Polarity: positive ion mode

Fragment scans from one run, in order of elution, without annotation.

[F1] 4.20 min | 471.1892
133.0866 13;
155.1052 11;
173.1061 10;
209.0473 16;
210.0550 10;
227.0590 16;
227.1275 11;
245.0662 23;
245.1373 10;
283.0836 14;
299.1468 12;
301.0964 36;
469.2596 16;
471.1900 100

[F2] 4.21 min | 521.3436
89.0601 44;
101.0606 14;
115.0736 13;
121.0677 13;
133.0849 28;
177.1122 25;
213.1398 13;
217.1493 13;
221.1335 25;
518.3049 32;
518.8130 20;
519.2239 20;
519.2889 100;
519.3274 93

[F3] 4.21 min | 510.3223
87.0613 43;
89.0587 90;
115.0754 48;
117.0860 50;
133.0845 76;
221.1370 41;
267.1127 39;
277.1249 48;
353.7000 61;
355.1873 44;
435.2273 48;
478.9076 42;
507.2608 100;
508.2697 56

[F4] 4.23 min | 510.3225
89.0586 39;
99.0447 40;
113.9856 55;
115.0718 37;
133.0862 42;
153.0913 37;
254.1512 49;
415.2368 38;
421.2917 40;
507.2149 43;
507.2530 71;
507.3111 52;
508.2696 67;
508.3055 100

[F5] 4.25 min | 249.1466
107.0513 5;
115.1136 10;
117.0915 5;
166.0535 9;
171.0447 8;
195.0837 5;
199.0858 8;
204.0852 5;
220.1086 7;
225.1041 5;
233.1936 6;
241.0788 8;
241.1227 6;
249.1469 100

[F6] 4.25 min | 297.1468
107.0487 100;
108.0525 13;
133.0656 15;
161.0929 9;
164.0585 8;
175.0804 8;
180.0355 8;
217.0993 8;
228.0922 8;
255.0959 8;
261.1936 8;
277.2043 9;
282.1808 8;
295.1906 27

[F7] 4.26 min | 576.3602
89.0628 57;
99.0813 43;
102.0693 62;
133.0853 100;
155.1064 73;
177.1123 91;
213.1141 59;
245.1324 62;
435.2274 44;
551.3016 39;
573.2936 65;
573.3564 75;
574.3060 63;
574.3815 49

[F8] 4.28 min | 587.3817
89.0575 60;
133.0847 71;
155.0986 41;
175.1358 44;
177.1115 69;
220.1481 43;
239.1339 36;
239.1653 36;
246.1631 36;
584.2723 36;
584.3563 53;
585.2956 48;
585.3447 100;
585.6678 47

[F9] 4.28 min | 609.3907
89.0592 94;
115.0763 56;
133.0891 80;
166.0972 54;
173.1171 73;
217.1246 60;
249.1709 90;
265.1544 65;
337.2021 56;
606.3731 77;
606.8690 99;
607.2952 100;
607.3430 76;
607.4147 62

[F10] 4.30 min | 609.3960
111.0765 48;
133.0860 100;
147.1232 44;
173.1161 55;
191.1267 77;
242.1636 62;
351.2161 52;
351.2377 47;
589.3375 61;
606.3560 90;
607.2604 51;
607.3114 90;
607.3665 76;
607.8782 62

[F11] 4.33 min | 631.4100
117.0894 27;
133.0869 100;
177.1152 38;
221.1381 33;
223.0966 31;
273.1369 28;
319.2183 26;
366.8766 38;
447.2530 27;
628.3645 51;
628.4058 26;
629.3265 38;
629.3587 53;
629.3969 50

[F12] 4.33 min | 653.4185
87.0430 25;
89.0586 38;
90.0625 26;
133.0856 100;
177.1102 23;
188.1043 20;
221.1378 31;
311.2219 28;
350.2102 24;
363.1833 26;
472.2952 25;
650.3947 34;
651.4017 52;
651.9036 21

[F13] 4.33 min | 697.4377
89.0599 46;
133.0861 54;
177.1194 40;
184.0710 75;
198.1282 37;
231.1647 36;
241.1591 42;
248.0643 35;
279.1808 41;
359.2210 37;
694.3466 51;
694.3789 81;
695.3802 100;
695.4324 63

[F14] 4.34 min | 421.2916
137.0930 13;
229.1419 10;
231.1234 19;
243.1094 14;
269.1741 11;
278.9978 10;
307.1367 11;
321.1994 11;
337.1695 11;
347.1700 12;
403.2859 16;
419.2398 64;
419.2682 45;
421.2891 100

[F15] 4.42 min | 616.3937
227.9249 57;
265.9445 29;
269.9341 46;
274.9314 25;
287.9462 24;
331.9517 37;
351.9539 34;
393.9706 52;
413.9764 30;
475.9875 43;
477.9885 27;
540.0049 100;
558.0156 37;
613.3207 30

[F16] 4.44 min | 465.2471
83.0453 14;
136.0670 11;
177.0909 11;
199.0631 11;
221.0982 12;
319.1835 10;
337.8588 22;
378.6569 12;
405.2191 11;
413.2372 14;
462.9399 15;
463.2356 17;
463.2932 32;
465.2481 100

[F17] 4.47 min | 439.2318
89.0606 4;
133.0804 5;
147.0983 4;
181.0905 5;
203.1508 4;
218.7940 4;
235.1103 5;
264.1572 3;
310.1825 4;
367.1839 4;
421.2842 4;
431.2549 4;
437.2684 14;
439.2306 100

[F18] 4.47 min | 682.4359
127.0800 31;
151.1042 28;
174.1252 28;
191.1219 42;
201.1384 36;
216.1248 53;
245.0646 28;
385.2415 31;
661.3802 48;
679.3158 37;
679.3868 100;
679.7287 33;
679.8935 41;
680.4321 41

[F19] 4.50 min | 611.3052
80.0566 18;
133.0848 14;
147.1066 13;
157.0981 15;
210.1183 16;
213.1284 17;
221.1406 24;
246.1468 17;
253.1128 15;
608.3391 21;
608.3961 15;
609.2622 19;
609.3446 49;
611.3024 100

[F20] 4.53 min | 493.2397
87.0401 5;
99.0422 6;
107.0498 5;
125.0587 6;
133.0648 5;
133.0855 15;
210.1219 5;
249.1171 10;
477.2695 4;
490.2766 6;
490.3022 7;
491.2671 15;
491.2938 17;
493.2409 100

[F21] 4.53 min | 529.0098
133.0841 49;
155.1019 61;
173.1107 53;
177.1123 100;
216.0614 39;
221.1181 54;
283.0844 39;
299.1599 47;
335.1838 41;
464.2613 41;
495.3427 51;
513.2999 44;
526.2723 98;
527.3268 66

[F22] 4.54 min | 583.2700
89.0606 26;
101.0603 15;
133.0877 18;
155.0996 14;
285.1662 13;
395.1686 11;
395.2143 12;
423.1986 12;
558.0220 13;
580.0002 15;
580.3597 32;
581.3188 24;
581.3622 34;
583.2763 100

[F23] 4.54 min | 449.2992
133.0614 8;
133.0832 11;
163.1109 6;
201.1307 7;
213.0795 7;
245.1456 9;
293.1631 7;
295.6771 7;
307.1483 8;
413.2750 7;
447.2378 26;
447.2756 23;
447.7727 8;
449.2953 100

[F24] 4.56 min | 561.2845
89.0610 41;
118.0944 33;
124.0778 41;
133.0867 100;
171.1024 46;
189.1122 44;
195.1252 37;
208.1114 28;
213.1025 26;
227.1304 73;
373.1903 47;
543.2927 58;
558.5801 27;
559.3159 70

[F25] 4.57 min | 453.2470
89.0573 8;
167.1013 7;
190.1361 8;
239.1345 7;
253.1425 8;
267.1214 9;
282.0682 7;
336.1792 8;
401.2431 8;
433.2665 8;
451.2285 15;
451.2638 21;
451.3065 19;
453.2461 100

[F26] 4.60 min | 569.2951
89.0583 10;
115.0762 6;
131.0711 8;
133.0865 16;
157.0834 10;
173.1127 7;
195.1124 8;
197.1128 7;
415.2122 8;
566.2657 6;
566.3359 14;
567.2747 6;
567.3198 16;
569.2918 100

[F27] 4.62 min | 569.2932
89.0604 7;
103.0757 4;
133.0832 3;
147.1044 6;
173.1141 3;
177.1160 3;
381.1873 9;
409.1819 4;
409.2214 4;
410.1890 3;
566.4638 4;
567.2955 4;
567.4602 5;
569.2965 100

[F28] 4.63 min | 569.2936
116.0778 5;
173.1139 5;
177.1146 5;
261.1519 5;
381.1862 12;
387.2385 6;
395.2070 5;
409.1861 8;
561.3495 6;
566.3184 5;
566.3911 5;
566.4655 7;
567.3139 14;
569.2939 100

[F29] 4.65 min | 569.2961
89.0596 26;
117.0873 14;
147.1032 15;
177.1123 22;
227.1246 26;
251.1331 20;
271.1619 17;
415.2340 29;
539.2971 17;
566.3720 26;
566.4652 32;
567.2726 22;
567.3084 33;
569.2958 100

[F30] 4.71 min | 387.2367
169.1250 4;
183.1289 6;
197.0844 4;
237.2208 4;
240.9861 4;
241.0408 5;
282.0244 4;
307.1567 4;
326.1786 4;
343.1842 5;
380.1980 5;
385.2458 6;
385.2939 4;
387.2351 100

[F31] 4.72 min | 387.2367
81.0722 6;
95.0852 8;
173.0836 5;
175.1127 6;
261.8127 7;
267.0558 6;
299.1424 6;
305.1634 6;
322.0773 7;
353.2226 7;
369.2324 9;
371.2343 6;
385.2608 11;
387.2332 100

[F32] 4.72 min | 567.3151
89.0609 18;
103.0746 18;
115.0762 27;
133.0886 21;
177.1166 23;
178.1114 15;
295.1568 14;
331.1812 14;
407.2115 21;
564.3534 55;
564.8505 36;
565.3267 38;
565.3754 43;
567.3129 100

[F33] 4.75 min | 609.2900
89.0611 10;
115.0769 8;
117.0909 5;
133.0852 23;
160.1021 6;
166.0852 5;
195.1155 6;
213.1188 4;
239.8070 4;
421.1814 5;
423.2180 5;
435.2545 6;
607.3217 9;
609.2892 100

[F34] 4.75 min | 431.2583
103.0772 6;
113.0954 6;
133.0626 18;
139.0813 6;
147.1170 6;
159.1181 7;
222.0576 5;
223.0066 6;
251.1637 6;
279.1313 5;
429.1752 6;
429.2571 12;
429.2882 10;
431.2594 100

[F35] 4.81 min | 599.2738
89.0606 58;
103.0763 15;
117.0912 17;
133.0868 31;
151.0910 16;
173.1210 24;
175.1136 23;
177.1133 42;
191.1224 20;
425.1901 17;
451.2384 16;
597.2902 31;
597.3500 35;
599.2757 100

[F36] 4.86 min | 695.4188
87.0439 3;
89.0612 14;
113.0614 4;
133.0866 11;
173.1160 6;
177.1156 6;
231.1588 4;
692.0655 4;
692.4043 10;
692.7467 4;
693.0828 3;
693.3428 4;
693.3937 6;
695.4185 100

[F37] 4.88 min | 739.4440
89.0599 6;
133.0903 12;
151.0657 6;
171.1408 9;
239.1365 5;
483.3635 5;
735.5074 6;
736.1011 5;
736.4127 7;
736.4485 12;
737.3828 6;
737.4502 7;
737.4923 5;
739.4478 100

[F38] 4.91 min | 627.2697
89.0579 23;
133.0838 28;
177.1105 23;
213.1138 15;
227.0565 17;
227.1257 22;
439.1683 20;
453.1776 17;
624.0358 90;
624.3183 19;
625.0286 15;
625.3062 34;
625.3483 22;
627.2671 100

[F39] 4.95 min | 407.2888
119.0959 4;
156.1126 4;
184.1315 4;
205.2046 5;
212.2403 6;
213.2497 5;
257.0365 5;
331.1616 4;
334.9933 5;
369.2795 5;
371.1474 5;
405.2256 8;
405.2557 10;
407.2906 100

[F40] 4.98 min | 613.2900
89.0593 12;
99.0785 9;
117.0901 8;
133.0878 17;
168.1066 12;
177.1137 16;
199.0639 12;
227.0585 19;
227.1291 22;
245.0706 12;
301.1022 9;
425.1781 29;
611.3238 32;
613.2911 100

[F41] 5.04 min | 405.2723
168.0612 5;
189.0625 5;
197.1870 5;
224.9959 4;
300.2094 4;
309.9496 5;
321.1524 6;
333.2244 5;
349.1516 4;
369.2314 5;
377.2242 4;
403.2086 7;
403.2510 7;
405.2725 100

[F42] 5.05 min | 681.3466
87.0448 12;
89.0583 28;
103.0766 11;
133.0867 19;
177.1161 17;
191.1305 11;
267.1187 11;
315.1862 9;
641.2958 10;
678.3972 9;
678.4462 15;
679.3837 18;
679.4686 36;
681.3447 100

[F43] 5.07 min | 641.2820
89.0604 14;
102.0659 6;
133.0845 10;
177.1141 6;
227.0582 15;
227.1285 28;
245.0703 16;
263.0748 7;
301.0977 10;
453.1764 27;
454.1837 10;
455.2439 6;
638.3778 6;
641.2845 100

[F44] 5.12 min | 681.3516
89.0585 27;
97.0653 9;
102.0645 8;
133.0876 18;
134.0908 7;
171.1025 8;
177.1115 8;
187.0982 9;
191.1306 7;
381.2500 7;
387.2048 7;
678.4269 15;
679.4595 100;
681.3469 49

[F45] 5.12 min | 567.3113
87.0425 16;
89.0591 26;
99.0812 13;
133.0848 36;
215.1324 12;
337.2321 11;
371.2331 12;
393.2287 10;
564.0974 12;
564.3261 28;
564.3817 15;
565.3001 19;
565.3472 22;
567.3059 100

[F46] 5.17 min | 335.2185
89.0612 6;
109.1011 6;
147.1169 6;
151.0999 6;
187.1475 11;
192.0985 7;
199.1003 7;
227.0565 8;
255.1149 7;
301.2224 6;
319.2416 7;
333.2061 15;
333.6611 8;
335.2170 100

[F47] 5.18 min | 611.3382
89.0598 34;
101.0610 12;
113.0569 9;
133.0842 33;
146.0895 10;
177.1130 18;
181.1123 10;
227.1282 13;
323.1679 11;
409.2200 12;
415.2314 10;
609.3255 32;
609.4001 12;
611.3403 100

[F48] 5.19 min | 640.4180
87.0426 19;
89.0591 34;
115.0760 21;
133.0837 61;
146.0929 28;
147.1073 35;
177.1118 45;
231.1671 18;
537.3062 21;
627.3504 19;
637.3154 100;
637.3990 23;
638.0543 25;
638.3255 59

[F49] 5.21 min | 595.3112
83.0843 16;
89.0605 14;
133.0861 18;
150.0608 14;
175.0968 13;
211.0946 14;
213.1160 10;
227.1310 12;
287.6958 12;
391.2176 11;
407.2100 12;
593.3246 37;
593.3669 32;
595.3150 100

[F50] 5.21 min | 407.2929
130.0791 8;
155.1052 8;
179.1797 7;
265.1376 10;
278.1331 7;
279.0857 8;
305.1309 7;
345.1023 7;
365.2122 8;
371.2755 8;
372.3484 9;
390.3230 9;
405.2735 86;
407.2902 100

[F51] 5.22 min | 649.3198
87.0619 13;
89.0587 31;
97.0669 14;
115.0746 13;
133.0869 32;
173.1151 15;
177.1093 20;
461.2211 15;
646.1849 13;
646.4095 13;
647.3055 16;
647.4009 28;
647.7247 31;
649.3243 100

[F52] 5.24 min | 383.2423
114.0554 15;
129.0668 7;
151.1060 10;
197.1948 8;
227.0945 10;
233.1205 8;
235.0786 8;
239.0535 7;
263.1675 12;
296.9973 7;
305.0991 9;
320.0236 8;
355.9596 8;
383.2414 100

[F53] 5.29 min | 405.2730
97.0998 4;
109.1017 4;
125.0938 5;
133.0927 5;
145.1053 4;
171.1378 4;
227.1334 4;
303.1981 4;
321.2189 4;
367.0425 4;
371.2406 4;
377.2342 4;
403.2777 9;
405.2727 100

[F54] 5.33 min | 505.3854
173.1272 4;
199.1248 4;
225.0947 20;
237.1478 4;
350.2734 4;
350.3160 100;
351.3184 21;
371.1773 5;
383.2589 4;
427.2724 4;
502.3452 8;
503.2892 13;
503.3361 26;
505.3857 72

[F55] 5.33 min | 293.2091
99.0357 9;
100.0841 9;
105.0696 8;
167.1046 9;
172.0765 6;
173.1377 10;
175.1127 6;
177.1293 6;
205.0076 7;
224.0758 6;
274.1735 7;
277.2377 14;
291.1980 9;
293.2094 100

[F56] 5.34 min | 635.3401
87.0621 5;
89.0588 8;
115.0768 7;
133.0847 7;
173.1180 6;
261.1485 5;
317.2039 5;
319.2219 17;
321.1852 5;
351.3232 6;
409.2149 5;
633.3427 6;
633.4194 11;
635.3393 100

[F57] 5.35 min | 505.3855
89.0593 4;
123.1198 3;
191.1121 5;
217.1235 4;
225.0962 13;
226.1025 6;
350.3175 89;
351.3194 39;
474.7848 3;
487.3322 3;
502.3470 4;
503.3019 10;
503.3601 12;
505.3866 100

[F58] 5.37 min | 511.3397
99.0438 3;
154.1216 3;
157.1004 3;
173.0411 4;
184.0721 3;
199.0545 3;
297.2310 3;
323.1662 4;
435.3280 3;
492.2728 3;
509.2214 3;
509.2717 5;
509.3219 3;
511.3393 100

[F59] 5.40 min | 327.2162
97.0634 10;
99.0847 9;
111.0393 13;
177.1048 8;
179.0950 9;
203.0547 8;
232.2179 9;
241.2028 9;
263.2156 12;
265.2511 8;
279.2006 8;
308.3075 10;
325.1867 20;
327.2144 100

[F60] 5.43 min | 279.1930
123.1108 9;
133.1050 10;
147.0405 15;
150.1032 10;
163.1084 7;
165.1691 7;
167.9933 8;
171.1398 9;
179.1065 8;
210.1317 8;
222.1218 13;
233.0614 10;
263.2419 12;
279.1931 100

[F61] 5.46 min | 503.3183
95.0847 3;
179.1012 3;
225.0976 10;
301.2223 3;
345.2142 3;
350.3180 52;
351.3154 8;
359.1825 4;
441.3372 4;
449.3093 5;
453.3317 5;
501.2842 10;
501.3289 10;
503.3167 100

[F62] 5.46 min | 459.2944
148.1131 4;
166.0941 4;
183.1022 4;
282.2743 5;
287.1463 5;
287.1725 4;
307.0019 4;
336.1917 5;
403.2555 4;
417.0583 4;
427.3105 6;
457.2518 7;
457.3175 9;
459.2914 100

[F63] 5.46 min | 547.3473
99.0436 3;
133.0881 5;
199.1701 3;
307.1864 3;
321.1979 3;
350.3177 3;
405.2456 3;
489.3214 4;
528.3541 3;
530.3391 3;
544.7986 3;
545.2650 3;
545.3538 19;
547.3470 100

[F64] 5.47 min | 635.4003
115.0759 3;
133.0883 5;
173.1163 4;
195.1212 3;
249.1593 3;
315.1949 3;
316.1925 3;
319.2173 3;
320.2617 4;
632.4577 3;
633.2619 3;
633.3575 7;
633.4133 4;
635.3997 100

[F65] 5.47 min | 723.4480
89.0590 4;
184.0733 4;
273.1499 3;
343.1882 3;
351.2547 4;
535.3018 4;
720.4277 3;
720.5018 4;
720.6838 4;
721.3149 4;
721.3853 6;
721.4122 7;
721.4696 7;
723.4529 100

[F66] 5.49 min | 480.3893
113.0722 5;
166.0903 6;
199.1668 16;
200.1076 7;
200.1754 5;
240.2668 6;
281.2941 17;
350.3171 48;
351.3156 20;
368.3211 5;
369.1351 6;
394.3438 5;
478.4055 17;
480.3914 100

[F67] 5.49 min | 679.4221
89.0594 17;
115.0775 9;
131.1098 8;
133.0921 19;
146.0936 22;
157.0993 15;
184.0736 16;
191.1299 14;
199.1698 14;
225.1093 8;
235.1600 12;
677.3533 15;
677.3953 16;
679.4240 100

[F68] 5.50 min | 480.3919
133.0851 6;
155.1006 4;
199.1720 7;
200.1041 18;
240.2709 9;
243.1427 5;
281.2981 11;
350.3170 49;
351.3217 14;
352.3352 4;
368.3361 5;
387.1440 6;
478.4026 18;
480.3917 100

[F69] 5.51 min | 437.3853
89.0593 3;
139.0880 5;
155.0802 3;
157.0998 13;
199.1653 3;
200.1376 2;
319.2018 2;
325.3257 2;
351.1347 2;
394.2298 2;
435.2405 3;
435.3207 17;
435.3682 22;
437.3843 100

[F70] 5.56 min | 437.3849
99.0358 1;
139.0878 8;
155.0825 2;
157.0968 26;
158.0999 2;
182.1653 1;
209.1265 1;
219.1630 1;
240.2678 2;
403.1642 1;
435.2287 1;
435.3162 19;
435.3684 11;
437.3843 100

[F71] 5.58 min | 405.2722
97.0985 8;
134.0868 8;
137.0997 11;
155.0978 9;
163.1117 8;
229.1974 9;
240.9857 13;
365.1363 10;
367.1520 9;
383.1621 13;
385.1570 9;
401.1635 8;
403.2485 14;
405.2752 100

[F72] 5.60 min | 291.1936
93.0534 10;
111.0787 11;
121.0657 10;
159.0852 10;
165.0971 9;
189.1313 9;
201.1339 12;
205.1986 8;
206.0950 11;
229.1947 9;
261.8773 12;
271.1962 10;
289.1231 7;
291.1931 100

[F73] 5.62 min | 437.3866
113.0702 2;
133.0900 1;
139.0882 3;
157.0967 19;
158.1022 1;
200.1355 1;
281.2955 1;
282.2821 2;
325.3229 9;
326.3256 1;
435.2267 1;
435.3166 3;
435.3720 7;
437.3857 100

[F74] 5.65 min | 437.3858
139.0856 2;
157.0968 18;
158.0954 2;
173.1375 1;
282.2804 1;
325.3252 5;
326.3300 1;
394.1859 1;
421.2655 1;
422.6708 1;
435.2663 3;
435.3434 3;
435.3724 5;
437.3851 100

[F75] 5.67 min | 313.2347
105.0709 5;
113.0714 5;
187.1100 7;
188.1409 5;
209.1225 5;
223.1505 5;
236.1127 5;
293.2094 6;
296.2227 5;
300.1397 5;
300.6745 5;
311.2062 9;
311.3123 6;
313.2367 100

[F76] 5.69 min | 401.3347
90.9490 6;
139.1101 6;
157.0884 6;
219.1116 6;
227.0310 6;
234.0813 6;
238.1325 6;
281.2487 7;
282.2778 100;
282.3209 6;
283.2838 24;
340.2926 9;
399.3604 8;
401.3356 40

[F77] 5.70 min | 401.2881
219.1325 1;
282.2389 1;
282.2784 32;
283.2858 4;
329.1940 1;
363.1520 1;
398.8407 1;
399.3038 2;
401.2870 100

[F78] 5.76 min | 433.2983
151.1105 9;
157.1007 19;
171.1253 10;
209.1107 9;
282.2791 12;
298.2522 9;
324.2333 8;
325.3269 11;
341.2910 9;
350.3210 12;
352.2190 8;
354.2344 10;
431.2544 9;
433.3031 100

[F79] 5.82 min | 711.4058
123.0725 9;
133.0854 11;
157.1370 9;
165.1269 12;
199.1535 12;
325.3255 22;
385.1870 16;
484.3094 9;
539.2935 10;
694.3745 10;
707.3751 10;
709.3170 10;
709.4091 23;
711.4030 100

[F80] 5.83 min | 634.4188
133.0867 13;
142.0855 36;
154.0858 50;
172.0968 16;
177.1190 7;
221.1434 8;
436.3406 11;
437.3482 7;
454.3521 100;
455.3606 16;
472.3636 17;
569.3151 7;
616.4023 13;
632.4354 16

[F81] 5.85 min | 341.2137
123.1159 3;
129.0634 5;
131.0873 5;
137.0979 4;
142.0704 5;
282.2810 100;
283.2804 22;
299.1593 3;
323.2505 3;
326.3069 13;
330.6898 3;
339.2996 41;
341.2176 19

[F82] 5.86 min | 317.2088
106.0911 8;
109.1000 5;
123.1292 6;
133.0600 4;
159.1219 4;
219.1281 4;
231.1693 5;
245.2231 5;
265.0181 5;
273.0208 5;
296.7028 5;
304.1806 5;
315.1577 7;
317.2114 100

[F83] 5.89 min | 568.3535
89.0598 8;
133.0849 8;
177.1126 6;
307.2632 28;
308.2650 5;
548.3583 7;
548.8588 4;
565.3045 12;
565.3411 15;
565.3984 5;
565.8448 6;
566.3013 4;
566.3632 5;
568.3508 100

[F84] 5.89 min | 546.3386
89.0607 9;
133.0853 8;
177.1117 6;
221.1461 3;
265.1629 4;
307.2635 30;
308.2658 11;
357.2219 3;
526.3421 5;
526.8339 5;
543.3221 9;
543.8240 5;
544.3453 6;
546.3360 100

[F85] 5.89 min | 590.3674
89.0611 9;
121.1031 4;
151.1103 5;
243.1557 3;
263.2369 3;
307.2605 18;
308.2662 6;
341.7270 4;
570.3714 5;
570.8586 3;
587.3478 12;
587.8722 9;
588.3897 8;
590.3643 100

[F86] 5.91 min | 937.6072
89.0609 1;
133.0867 1;
307.2620 3;
308.2672 2;
325.3193 1;
711.3674 1;
725.3826 1;
823.5003 3;
824.5178 1;
898.6198 1;
933.6518 3;
933.7212 1;
934.6567 3;
937.6067 100

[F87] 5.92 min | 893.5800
133.0857 1;
307.2641 1;
308.2670 1;
309.2677 1;
325.3204 1;
779.4730 1;
855.5749 1;
889.6262 4;
890.6318 2;
891.6221 1;
893.5795 100

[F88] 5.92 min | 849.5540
184.0742 1;
307.2631 2;
308.2728 1;
309.2806 1;
325.3197 2;
326.3288 1;
551.3060 1;
735.4497 2;
736.4680 1;
845.5300 1;
845.6043 3;
846.5861 1;
847.6050 1;
849.5536 100

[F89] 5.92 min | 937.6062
133.0850 1;
226.0647 1;
239.1116 1;
307.2597 3;
308.2610 2;
325.3223 1;
639.3636 1;
640.3559 1;
933.5403 1;
933.6485 4;
934.6465 2;
934.7188 1;
935.6509 1;
937.6033 100

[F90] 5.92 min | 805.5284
177.1120 1;
308.2668 1;
309.2676 1;
325.3236 1;
415.1848 1;
433.1868 1;
507.2742 2;
691.4089 2;
692.4363 1;
766.5362 1;
801.5218 1;
801.5776 2;
802.5839 1;
805.5263 100

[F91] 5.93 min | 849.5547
184.0773 1;
245.1478 1;
307.2652 1;
308.2651 1;
325.3211 2;
551.3079 1;
735.4479 2;
736.4474 1;
845.5096 1;
845.6001 3;
846.6075 3;
847.5012 1;
847.5934 1;
849.5529 100
